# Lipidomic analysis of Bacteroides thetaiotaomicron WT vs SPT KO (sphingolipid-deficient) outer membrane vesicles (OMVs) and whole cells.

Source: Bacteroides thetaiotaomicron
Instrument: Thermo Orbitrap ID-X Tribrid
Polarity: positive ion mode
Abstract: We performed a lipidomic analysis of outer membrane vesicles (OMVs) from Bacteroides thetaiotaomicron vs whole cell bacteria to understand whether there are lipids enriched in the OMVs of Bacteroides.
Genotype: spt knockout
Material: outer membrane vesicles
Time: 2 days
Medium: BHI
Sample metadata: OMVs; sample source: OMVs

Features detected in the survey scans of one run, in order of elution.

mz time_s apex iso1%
597.809 810 1.1e5 -
570.823 810 1.0e5 -
1068.670 810 8.1e4 -
628.794 810 7.3e4 -
777.769 810 7.1e4 -
311.940 810 7.1e4 -
918.730 810 7.0e4 -
283.908 810 6.3e4 -
814.771 810 6.1e4 -
659.806 810 6.1e4 -
847.734 810 6.0e4 -
768.769 810 5.4e4 -
636.817 810 5.3e4 -
678.796 810 3.1e5 -
714.767 810 2.4e5 -
578.792 810 1.2e5 -
822.769 810 1.2e5 -
612.840 810 1.0e5 -
444.888 810 9.3e4 -
336.913 810 8.4e4 -
297.924 810 8.3e4 -
546.814 810 6.9e4 -
648.462 810 6.1e4 -
875.734 810 5.6e4 -
512.416 810 5.4e4 -
709.803 810 5.4e4 -
962.911 810 4.8e4 -
386.923 811 2.7e5 -
500.883 811 1.4e5 -
884.739 811 1.2e5 -
675.788 811 1.1e5 -
792.746 811 5.6e4 -
789.762 811 5.5e4 -
702.785 811 5.4e4 -
718.277 811 5.2e4 -
454.910 811 2.9e5 -
476.865 811 1.5e5 -
768.798 811 1.4e5 -
427.882 811 1.1e5 -
554.855 811 9.7e4 -
